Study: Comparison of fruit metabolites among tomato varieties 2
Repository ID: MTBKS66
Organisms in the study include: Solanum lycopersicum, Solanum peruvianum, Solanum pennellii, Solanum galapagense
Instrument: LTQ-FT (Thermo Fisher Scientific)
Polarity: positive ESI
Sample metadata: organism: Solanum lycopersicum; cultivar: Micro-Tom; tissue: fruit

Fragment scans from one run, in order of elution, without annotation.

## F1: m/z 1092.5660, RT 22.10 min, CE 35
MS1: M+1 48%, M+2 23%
m/e|Rel. Int.
1014.6538|0.03
1032.4482|1.00
1074.4696|0.08

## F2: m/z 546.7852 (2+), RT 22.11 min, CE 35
m/e|Rel. Int.
497.9088|1.00
528.2210|0.69
533.3248|0.71
534.4611|0.49
571.2339|0.44
582.9809|0.69
642.2529|0.35
680.1581|0.40
737.1580|0.47
744.8005|0.33

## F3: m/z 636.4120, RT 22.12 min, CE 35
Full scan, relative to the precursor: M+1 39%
m/e|Rel. Int.
435.1947|0.03
547.3447|0.08
576.3492|1.00
618.4037|0.06

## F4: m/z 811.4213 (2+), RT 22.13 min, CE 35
m/e|Rel. Int.
666.2360|0.15
680.3881|0.50
722.9797|0.11
736.9315|1.00
788.3924|0.14
793.6567|0.07
1066.4677|0.07
1164.5623|0.08
1165.5203|0.13
1222.4999|0.06

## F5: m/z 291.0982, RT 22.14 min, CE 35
m/e|Rel. Int.
130.0941|0.03
188.0734|0.04
229.1538|0.03
245.1837|0.24
247.1452|0.06
273.0715|1.00

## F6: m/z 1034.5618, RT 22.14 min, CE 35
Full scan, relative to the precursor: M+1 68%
m/e|Rel. Int.
398.3808|0.04
416.4445|0.08
578.5097|0.06
872.4987|0.02
902.5149|0.09
1016.4688|1.00
1017.4978|0.03

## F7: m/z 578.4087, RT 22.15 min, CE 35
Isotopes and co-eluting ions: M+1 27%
m/e|Rel. Int.
255.2086|0.14
549.4103|0.02
560.4534|1.00
561.4324|0.05

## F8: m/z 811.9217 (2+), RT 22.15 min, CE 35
m/e|Rel. Int.
666.9374|0.09
680.6659|0.50
681.4687|0.11
723.5471|0.13
736.7741|0.40
737.5498|1.00
788.9764|0.25
794.1381|0.13
1165.5891|0.13
1166.5563|0.15

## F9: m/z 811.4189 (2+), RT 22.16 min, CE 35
m/e|Rel. Int.
666.1520|0.15
680.2505|0.55
680.9985|0.19
722.7775|0.17
736.7092|1.00
737.4665|0.46
788.4439|0.27
793.6759|0.10
1164.5216|0.12
1165.5385|0.24

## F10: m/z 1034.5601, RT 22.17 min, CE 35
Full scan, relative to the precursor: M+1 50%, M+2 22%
m/e|Rel. Int.
416.4567|0.08
578.5696|0.04
902.5691|0.06
1016.5178|1.00
1017.5192|0.03

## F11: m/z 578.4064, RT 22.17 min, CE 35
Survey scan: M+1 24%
m/e|Rel. Int.
255.2382|0.16
560.4171|1.00
561.4263|0.03

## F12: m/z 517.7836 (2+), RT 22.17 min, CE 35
m/e|Rel. Int.
308.2291|0.32
309.1391|0.84
355.0694|0.27
356.1288|0.30
427.8139|0.32
436.5867|0.48
473.2358|0.56
499.0517|0.90
500.2486|1.00
508.5349|0.26

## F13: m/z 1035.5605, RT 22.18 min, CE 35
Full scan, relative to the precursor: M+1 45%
m/e|Rel. Int.
416.3763|0.02
417.4693|0.04
579.5160|0.04
873.5272|0.02
903.5017|0.05
1017.4669|1.00

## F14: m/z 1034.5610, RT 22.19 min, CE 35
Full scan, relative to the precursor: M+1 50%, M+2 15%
m/e|Rel. Int.
398.4188|0.04
416.4007|0.07
578.6013|0.04
872.4532|0.03
902.4666|0.06
1016.4963|1.00
1017.3676|0.03

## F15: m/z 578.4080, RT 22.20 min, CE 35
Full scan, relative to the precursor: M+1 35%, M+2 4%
m/e|Rel. Int.
255.1707|0.15
560.4268|1.00
561.3765|0.04

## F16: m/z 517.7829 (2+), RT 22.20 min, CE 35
m/e|Rel. Int.
263.5479|0.18
308.2555|0.19
309.3522|0.18
426.6107|0.20
472.0103|0.17
473.2975|0.25
489.2182|0.15
499.2714|1.00
500.1927|0.44
537.8835|0.15

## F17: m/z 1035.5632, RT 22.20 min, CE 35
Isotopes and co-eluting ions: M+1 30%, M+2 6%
m/e|Rel. Int.
398.3835|0.02
399.4020|0.02
416.3908|0.04
417.4726|0.03
578.4474|0.02
579.4800|0.04
903.7438|0.04
1017.4921|1.00

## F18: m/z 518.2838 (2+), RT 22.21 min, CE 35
m/e|Rel. Int.
307.9222|0.32
359.0846|0.42
376.5686|0.31
434.1414|0.31
435.0562|0.26
474.2723|0.70
476.5691|0.26
488.4347|0.27
497.3541|0.29
500.2399|1.00

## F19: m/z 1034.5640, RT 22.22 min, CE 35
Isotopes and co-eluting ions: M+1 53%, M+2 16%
m/e|Rel. Int.
398.3963|0.04
416.4788|0.06
578.4612|0.05
902.5192|0.06
1016.5284|1.00
1017.4996|0.03

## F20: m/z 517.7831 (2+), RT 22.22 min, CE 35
m/e|Rel. Int.
325.0509|0.31
356.1375|0.47
357.3896|0.29
367.6417|0.54
427.3042|0.50
473.2746|0.97
499.1014|1.00
500.3755|0.62
501.1185|0.50
720.4269|0.32

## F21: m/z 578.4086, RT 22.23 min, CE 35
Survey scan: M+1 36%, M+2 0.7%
m/e|Rel. Int.
255.1909|0.14
560.4516|1.00
561.3936|0.06

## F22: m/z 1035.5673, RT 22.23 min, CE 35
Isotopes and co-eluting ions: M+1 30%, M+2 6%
m/e|Rel. Int.
399.4311|0.03
416.3740|0.04
417.5057|0.03
579.4882|0.03
903.6161|0.04
1017.5120|1.00
1018.5879|0.02

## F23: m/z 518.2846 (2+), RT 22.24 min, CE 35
m/e|Rel. Int.
312.0721|0.41
322.1111|0.40
328.7614|0.51
356.3894|0.66
371.1962|0.63
448.7250|0.63
499.6431|1.00
503.3671|0.52
536.9037|0.50
801.6573|0.46

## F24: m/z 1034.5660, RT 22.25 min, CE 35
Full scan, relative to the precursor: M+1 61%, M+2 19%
m/e|Rel. Int.
398.4197|0.04
416.3287|0.05
578.4583|0.05
872.4150|0.02
902.6068|0.05
1016.5146|1.00
1017.5647|0.04

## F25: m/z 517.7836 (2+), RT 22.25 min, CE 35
m/e|Rel. Int.
233.1476|0.31
319.1948|0.57
355.2921|0.44
377.1633|0.31
426.3618|0.39
428.1873|0.62
451.3310|1.00
468.0461|0.26
473.2858|0.26
499.2733|0.27

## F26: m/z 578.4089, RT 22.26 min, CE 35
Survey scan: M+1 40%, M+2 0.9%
m/e|Rel. Int.
255.1792|0.14
560.4418|1.00
561.3642|0.04

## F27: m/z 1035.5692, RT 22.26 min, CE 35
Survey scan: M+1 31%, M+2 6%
m/e|Rel. Int.
416.4107|0.04
417.4102|0.04
578.7983|0.03
579.5925|0.03
873.5511|0.02
903.5364|0.06
1017.4771|1.00

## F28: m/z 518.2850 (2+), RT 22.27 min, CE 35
m/e|Rel. Int.
219.0341|0.37
356.5262|0.54
371.2566|0.59
383.8715|0.38
427.7272|0.45
456.9103|0.98
466.7070|0.52
509.2131|1.00
598.0668|0.43
694.7833|0.62

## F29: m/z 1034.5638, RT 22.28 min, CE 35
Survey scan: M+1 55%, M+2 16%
m/e|Rel. Int.
416.4454|0.06
560.4664|0.02
578.4695|0.04
902.4635|0.06
1016.4736|1.00
1017.5515|0.02

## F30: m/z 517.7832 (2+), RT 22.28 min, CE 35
m/e|Rel. Int.
227.1126|0.30
296.9534|0.42
305.3959|0.34
309.4836|0.26
315.8052|0.25
472.7288|0.43
473.3385|0.30
499.1714|1.00
500.2652|0.48
694.9658|0.39

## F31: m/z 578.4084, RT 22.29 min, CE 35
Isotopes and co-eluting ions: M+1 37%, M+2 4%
m/e|Rel. Int.
255.2218|0.14
560.4172|1.00
561.4974|0.04

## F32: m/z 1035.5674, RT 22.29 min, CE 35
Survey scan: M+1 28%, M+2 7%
m/e|Rel. Int.
398.3711|0.02
416.4364|0.03
417.4677|0.04
578.3950|0.02
579.5227|0.04
873.3848|0.02
903.5095|0.05
1017.5229|1.00

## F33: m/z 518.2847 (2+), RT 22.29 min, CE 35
m/e|Rel. Int.
247.3293|0.14
308.0684|0.22
356.1616|0.21
371.1993|0.37
436.8809|0.18
458.5177|0.48
459.1433|0.35
487.5385|0.25
500.0922|1.00
509.0167|0.25

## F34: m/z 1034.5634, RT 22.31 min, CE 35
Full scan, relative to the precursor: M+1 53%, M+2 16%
m/e|Rel. Int.
416.4493|0.08
578.3713|0.05
902.5353|0.06
1016.4919|1.00
1017.5502|0.04

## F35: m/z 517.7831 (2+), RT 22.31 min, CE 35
m/e|Rel. Int.
371.2056|0.66
389.2712|0.44
396.7977|0.22
444.1006|0.21
459.0544|1.00
473.0090|0.21
487.4338|0.24
499.1422|0.69
500.2095|0.82
621.3563|0.17

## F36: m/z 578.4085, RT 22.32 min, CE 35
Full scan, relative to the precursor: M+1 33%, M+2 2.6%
m/e|Rel. Int.
255.2382|0.13
560.4075|1.00
561.3627|0.04

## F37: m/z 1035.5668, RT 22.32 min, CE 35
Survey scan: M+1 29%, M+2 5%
m/e|Rel. Int.
398.4560|0.02
416.4159|0.04
417.3927|0.05
578.4297|0.02
579.3506|0.03
903.1233|0.02
903.7340|0.03
1017.4673|1.00
1018.4509|0.02

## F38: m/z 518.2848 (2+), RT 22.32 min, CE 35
m/e|Rel. Int.
308.1671|0.28
356.2003|0.39
371.1770|0.38
411.1521|0.22
436.9354|0.24
458.5312|0.70
459.2220|1.00
499.7706|0.67
500.3839|0.85
501.2709|0.24

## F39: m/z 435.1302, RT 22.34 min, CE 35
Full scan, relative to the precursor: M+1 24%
m/e|Rel. Int.
273.0290|1.00

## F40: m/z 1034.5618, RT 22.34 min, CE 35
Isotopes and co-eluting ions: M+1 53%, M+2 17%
m/e|Rel. Int.
398.4323|0.05
416.3260|0.07
578.4085|0.05
872.4281|0.03
902.4746|0.06
1016.4922|1.00
1017.5310|0.03

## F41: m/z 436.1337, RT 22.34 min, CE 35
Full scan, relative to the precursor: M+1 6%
m/e|Rel. Int.
273.0737|0.38
274.0882|1.00

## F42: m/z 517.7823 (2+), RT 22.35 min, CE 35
m/e|Rel. Int.
308.1971|0.13
309.3120|0.18
425.0098|0.12
427.4208|0.15
440.9148|0.14
457.2710|0.14
458.8889|0.69
499.1671|1.00
500.3808|0.24
508.5347|0.13

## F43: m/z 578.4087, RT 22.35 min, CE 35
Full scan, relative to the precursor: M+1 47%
m/e|Rel. Int.
255.2284|0.13
560.4208|1.00
561.4476|0.04

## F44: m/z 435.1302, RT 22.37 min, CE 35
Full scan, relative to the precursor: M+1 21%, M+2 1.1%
m/e|Rel. Int.
273.0854|1.00

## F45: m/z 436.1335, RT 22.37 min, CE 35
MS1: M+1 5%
m/e|Rel. Int.
273.0805|0.38
274.0746|1.00

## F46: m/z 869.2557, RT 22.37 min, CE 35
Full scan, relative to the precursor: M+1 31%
m/e|Rel. Int.
373.4020|0.25
398.4213|1.00
399.8628|0.50
706.7209|0.88
722.3065|0.58
723.3859|0.50
807.3574|0.23
847.0507|0.37
850.9244|0.29
851.7209|0.43

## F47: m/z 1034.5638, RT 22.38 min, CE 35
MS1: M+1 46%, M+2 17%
m/e|Rel. Int.
398.4260|0.05
416.3479|0.07
578.4111|0.05
902.5204|0.06
1016.4893|1.00

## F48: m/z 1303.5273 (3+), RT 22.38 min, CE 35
m/e|Rel. Int.
1134.7195|0.26
1153.1821|0.12
1161.7411|0.12
1167.6107|0.29
1168.2819|0.19
1173.7666|1.00
1174.5194|0.15
1255.2487|0.12
1264.6833|0.21
1282.5740|0.17

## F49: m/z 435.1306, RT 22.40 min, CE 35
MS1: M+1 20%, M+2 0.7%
m/e|Rel. Int.
273.0636|1.00

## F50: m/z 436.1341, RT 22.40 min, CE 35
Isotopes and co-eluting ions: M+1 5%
m/e|Rel. Int.
273.0527|0.44
274.0770|1.00

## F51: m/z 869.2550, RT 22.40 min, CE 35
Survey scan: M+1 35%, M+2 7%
m/e|Rel. Int.
398.4403|0.47
399.4733|0.08
706.3755|0.83
707.4809|0.53
722.5247|1.00
723.6241|0.53
724.7460|0.08
750.6116|0.10
808.9519|0.06
850.8177|0.14

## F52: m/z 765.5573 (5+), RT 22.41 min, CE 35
m/e|Rel. Int.
899.3586|0.23
903.1564|0.24
919.0176|0.15
920.8972|0.21
923.1815|0.27
923.8381|0.16
927.3896|0.31
927.9937|1.00
930.4670|0.13
1165.2673|0.26

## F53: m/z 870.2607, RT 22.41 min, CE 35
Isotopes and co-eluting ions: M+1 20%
m/e|Rel. Int.
398.4732|0.41
399.3834|0.38
706.5757|0.23
707.5898|1.00
708.6169|0.38
722.6813|0.28
723.4990|0.76
724.4840|0.38
766.0711|0.27
852.2335|0.35

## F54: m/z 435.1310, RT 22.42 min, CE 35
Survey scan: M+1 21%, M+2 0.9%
m/e|Rel. Int.
273.1004|1.00

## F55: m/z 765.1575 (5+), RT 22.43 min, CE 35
m/e|Rel. Int.
899.7535|0.22
902.8001|0.13
919.1889|0.13
920.9656|0.25
923.4752|0.77
927.6375|1.00
928.2983|0.52
930.8660|0.18
1165.4812|0.25
1199.3763|0.14

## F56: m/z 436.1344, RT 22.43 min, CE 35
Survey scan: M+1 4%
m/e|Rel. Int.
273.0983|0.47
274.0991|1.00

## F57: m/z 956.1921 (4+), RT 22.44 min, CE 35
m/e|Rel. Int.
920.8663|0.10
923.4011|0.29
927.4460|0.22
928.0520|0.31
1165.5125|0.13
1198.8611|0.32
1203.6130|0.11
1230.5654|0.18
1236.5737|1.00
1237.3029|0.36

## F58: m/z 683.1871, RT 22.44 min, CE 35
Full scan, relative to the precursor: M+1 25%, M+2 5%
m/e|Rel. Int.
273.1693|0.22
297.1617|0.11
315.1731|0.23
339.2452|0.10
381.1385|0.16
383.1855|0.10
484.9650|0.17
503.1226|1.00
520.9144|0.86
665.0091|0.21

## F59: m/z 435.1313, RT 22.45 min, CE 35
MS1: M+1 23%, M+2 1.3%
m/e|Rel. Int.
273.0940|1.00

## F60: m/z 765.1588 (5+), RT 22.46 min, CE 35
m/e|Rel. Int.
895.3016|0.15
899.4868|0.29
903.0716|0.20
919.0229|0.18
920.9063|0.17
923.6733|0.40
927.4164|0.32
928.0511|1.00
930.5166|0.13
1165.0692|0.17

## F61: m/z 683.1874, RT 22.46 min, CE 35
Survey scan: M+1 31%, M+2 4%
m/e|Rel. Int.
273.1718|0.17
297.1662|0.11
315.0532|0.22
339.1462|0.09
381.1589|0.17
485.0151|0.21
502.9904|1.00
520.4370|0.09
521.0563|0.77
664.9893|0.30

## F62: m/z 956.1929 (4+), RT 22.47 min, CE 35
m/e|Rel. Int.
916.6336|0.06
923.4559|0.23
927.7784|0.42
1193.2565|0.14
1199.0714|0.25
1204.0367|0.08
1230.6284|0.18
1231.3491|0.11
1236.1233|0.23
1236.9427|1.00

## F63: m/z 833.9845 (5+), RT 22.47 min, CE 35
m/e|Rel. Int.
807.8577|0.09
811.4257|0.13
981.3467|0.07
985.5376|0.20
989.2724|0.10
1005.0543|0.07
1006.7817|0.08
1009.4656|0.28
1013.8606|1.00
1016.5469|0.07

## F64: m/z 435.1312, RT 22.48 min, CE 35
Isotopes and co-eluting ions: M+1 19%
m/e|Rel. Int.
273.1072|1.00

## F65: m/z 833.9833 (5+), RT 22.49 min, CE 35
m/e|Rel. Int.
805.5938|0.06
807.7725|0.09
811.2938|0.11
981.1802|0.07
985.6025|0.21
989.2441|0.09
1005.2834|0.07
1009.4556|0.17
1013.8697|1.00
1302.8634|0.06

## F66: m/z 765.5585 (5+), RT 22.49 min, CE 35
m/e|Rel. Int.
895.2370|0.10
899.4142|0.29
902.9420|0.16
918.8223|0.08
920.9817|0.12
923.4451|0.40
927.8917|1.00
930.6667|0.11
1165.4370|0.10
1198.9351|0.11

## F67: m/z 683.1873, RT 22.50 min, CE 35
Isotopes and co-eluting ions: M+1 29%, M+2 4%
m/e|Rel. Int.
271.1386|0.05
273.0815|0.15
297.0403|0.18
315.2094|0.18
339.1197|0.09
381.1508|0.13
485.0370|0.23
503.0257|0.73
520.9648|1.00
665.0512|0.23

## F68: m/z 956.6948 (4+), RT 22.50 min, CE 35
m/e|Rel. Int.
919.0617|0.07
923.4152|0.18
927.9227|0.30
1161.5291|0.07
1198.2698|0.08
1199.1497|0.32
1203.7247|0.11
1231.0950|0.16
1236.0984|0.17
1236.8040|1.00

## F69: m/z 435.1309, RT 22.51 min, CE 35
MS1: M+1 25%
m/e|Rel. Int.
273.0594|1.00

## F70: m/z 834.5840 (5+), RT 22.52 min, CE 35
m/e|Rel. Int.
805.6619|0.11
807.7939|0.19
811.2015|0.16
985.5900|0.33
988.7686|0.10
1005.5793|0.12
1009.1599|0.16
1009.8945|0.23
1013.6967|1.00
1014.2978|0.63

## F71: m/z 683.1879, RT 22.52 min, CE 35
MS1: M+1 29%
m/e|Rel. Int.
271.0327|0.18
273.0780|0.19
381.1733|0.11
485.0236|0.22
503.1000|0.91
520.3922|0.35
521.1356|1.00
661.1420|0.10
664.7286|0.18
665.3326|0.39

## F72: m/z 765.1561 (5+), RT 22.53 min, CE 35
m/e|Rel. Int.
742.5118|0.09
899.4700|0.26
919.0149|0.12
920.7043|0.12
923.3491|0.36
927.8901|1.00
930.8005|0.14
1165.2428|0.14
1198.7256|0.10
1202.3174|0.09

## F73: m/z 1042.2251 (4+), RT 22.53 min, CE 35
m/e|Rel. Int.
1002.8145|0.15
1005.3075|0.12
1009.6095|0.51
1014.0444|0.97
1303.2893|0.16
1313.6198|0.13
1314.2643|0.15
1341.3015|0.33
1345.3239|0.15
1351.6843|1.00

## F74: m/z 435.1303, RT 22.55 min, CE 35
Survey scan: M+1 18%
m/e|Rel. Int.
273.1181|1.00

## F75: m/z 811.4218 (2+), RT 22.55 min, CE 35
m/e|Rel. Int.
666.2900|0.09
680.2169|0.49
680.9908|0.16
723.0860|0.17
736.7324|1.00
737.5691|0.39
788.2531|0.17
788.9694|0.13
1066.4470|0.09
1165.4717|0.22

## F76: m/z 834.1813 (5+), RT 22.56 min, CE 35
m/e|Rel. Int.
807.3970|0.08
811.3083|0.10
985.4152|0.21
989.3327|0.07
1005.0643|0.07
1006.2558|0.07
1009.5008|0.28
1013.2073|0.10
1013.9103|1.00
1016.7517|0.13

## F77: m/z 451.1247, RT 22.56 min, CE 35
m/e|Rel. Int.
289.0333|1.00

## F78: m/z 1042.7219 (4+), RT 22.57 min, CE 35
m/e|Rel. Int.
1005.0732|0.27
1009.4733|0.54
1013.8440|1.00
1302.6161|0.37
1313.3600|0.21
1314.1334|0.16
1340.5875|0.17
1341.4469|0.14
1351.1188|0.67
1351.7223|0.50

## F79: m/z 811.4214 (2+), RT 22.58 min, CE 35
m/e|Rel. Int.
666.2332|0.12
679.9102|0.12
680.5347|0.56
722.8071|0.13
736.7598|1.00
737.4650|0.30
788.4050|0.15
1164.4363|0.08
1165.5112|0.16
1222.4679|0.09

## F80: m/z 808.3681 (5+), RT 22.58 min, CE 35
m/e|Rel. Int.
782.2321|0.09
785.7406|0.12
949.0986|0.12
953.6607|0.22
957.0464|0.16
973.0371|0.12
974.4336|0.07
977.3772|0.28
981.7584|1.00
1236.9869|0.10

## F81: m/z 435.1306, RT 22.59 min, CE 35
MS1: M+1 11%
m/e|Rel. Int.
273.1380|1.00
417.1635|0.05

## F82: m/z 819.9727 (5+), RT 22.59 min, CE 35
m/e|Rel. Int.
793.5244|0.32
797.0645|0.20
963.3071|0.17
967.8332|0.15
981.7692|0.14
982.5186|0.88
991.5786|1.00
995.6703|0.17
996.2907|0.88
1270.8777|0.15

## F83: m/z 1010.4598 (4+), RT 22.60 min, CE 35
m/e|Rel. Int.
974.7826|0.15
977.3879|0.35
981.7878|0.67
1265.1790|0.11
1270.8158|0.28
1275.4377|0.11
1302.5884|0.26
1303.3699|0.11
1308.6312|1.00
1309.3352|0.29

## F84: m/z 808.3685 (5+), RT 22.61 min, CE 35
m/e|Rel. Int.
779.7337|0.06
785.6842|0.18
948.7537|0.07
953.3794|0.16
957.0073|0.09
973.1348|0.11
977.4996|0.28
981.2144|0.06
981.9172|1.00
984.6909|0.06

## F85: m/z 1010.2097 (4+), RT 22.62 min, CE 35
m/e|Rel. Int.
973.0676|0.12
977.1947|0.30
981.8954|0.77
1230.7971|0.14
1270.5208|0.18
1271.2664|0.24
1302.6549|0.21
1303.4347|0.15
1308.2625|0.43
1308.9688|1.00

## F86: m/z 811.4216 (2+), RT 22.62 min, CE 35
m/e|Rel. Int.
666.1899|0.10
680.2271|0.39
680.8862|0.09
723.0355|0.12
728.0601|0.06
736.9529|1.00
788.2729|0.12
793.5743|0.09
1164.4883|0.07
1165.5417|0.15

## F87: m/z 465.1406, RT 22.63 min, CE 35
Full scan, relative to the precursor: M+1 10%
m/e|Rel. Int.
303.1136|1.00

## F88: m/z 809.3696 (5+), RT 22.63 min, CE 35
m/e|Rel. Int.
780.1928|0.09
782.4334|0.12
785.8337|0.15
953.4359|0.13
954.1309|0.10
957.4266|0.10
977.7181|0.39
981.3284|0.07
982.2275|1.00
1237.3416|0.07

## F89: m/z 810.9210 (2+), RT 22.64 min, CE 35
m/e|Rel. Int.
665.7335|0.06
680.0012|0.37
722.6714|0.14
736.5573|1.00
737.4000|0.13
788.1033|0.16
793.1469|0.08
1164.5276|0.17
1165.5398|0.08
1221.4980|0.07

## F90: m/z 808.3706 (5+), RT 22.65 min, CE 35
m/e|Rel. Int.
780.2856|0.09
782.3780|0.16
785.7387|0.10
953.4627|0.22
957.0239|0.20
974.6900|0.09
977.3691|0.33
981.1694|0.16
981.9277|1.00
984.8125|0.12

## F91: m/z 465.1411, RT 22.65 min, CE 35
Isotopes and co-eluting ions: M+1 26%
m/e|Rel. Int.
303.0917|1.00

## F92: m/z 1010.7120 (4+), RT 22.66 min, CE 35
m/e|Rel. Int.
970.3494|0.10
975.0244|0.08
977.4598|0.30
981.7867|0.73
1230.8159|0.08
1270.8420|0.37
1302.2738|0.09
1302.9028|0.17
1308.0367|0.15
1308.7970|1.00

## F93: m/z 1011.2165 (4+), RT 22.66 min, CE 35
m/e|Rel. Int.
973.2438|0.13
974.9482|0.14
977.5649|0.42
981.8850|0.74
982.5472|0.23
1271.3994|0.30
1303.2759|0.24
1308.2301|0.22
1308.9504|1.00
1309.5837|0.34

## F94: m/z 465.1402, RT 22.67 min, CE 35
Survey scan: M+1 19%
m/e|Rel. Int.
303.1303|1.00

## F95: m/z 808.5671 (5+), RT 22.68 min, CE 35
m/e|Rel. Int.
780.2581|0.07
785.6588|0.12
948.8670|0.06
953.5854|0.23
957.1299|0.14
973.0715|0.13
977.4857|0.38
981.8911|1.00
984.7156|0.07
1237.2856|0.07

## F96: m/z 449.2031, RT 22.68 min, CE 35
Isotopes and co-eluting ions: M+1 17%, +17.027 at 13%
m/e|Rel. Int.
183.9341|0.32
287.0748|0.58
344.8972|0.32
388.3159|0.70
403.0593|0.33
404.1389|0.82
405.1993|0.29
413.0331|0.32
431.2547|0.72
439.9436|1.00

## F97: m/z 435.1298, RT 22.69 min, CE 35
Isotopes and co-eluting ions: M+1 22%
m/e|Rel. Int.
172.8408|0.04
195.1461|0.04
273.1177|1.00
277.1048|0.05
278.3217|0.04
315.1226|0.05
353.3898|0.03
381.0030|0.05
399.0375|0.04
417.2451|0.14

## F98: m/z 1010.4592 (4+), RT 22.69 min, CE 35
m/e|Rel. Int.
974.8618|0.10
977.4280|0.21
981.8416|0.69
1265.0938|0.10
1270.5938|0.18
1271.3309|0.21
1275.3517|0.11
1302.7716|0.24
1308.6241|1.00
1309.4838|0.38

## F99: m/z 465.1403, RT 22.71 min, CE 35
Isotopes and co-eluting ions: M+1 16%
m/e|Rel. Int.
303.1425|1.00
447.0295|0.03

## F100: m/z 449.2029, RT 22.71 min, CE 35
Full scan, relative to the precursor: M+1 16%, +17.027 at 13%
m/e|Rel. Int.
287.1255|0.66
388.3180|0.48
399.7525|0.21
403.1983|0.18
404.3673|1.00
405.2814|0.27
421.0964|0.27
431.2498|0.31
432.9946|0.28
439.9661|0.24
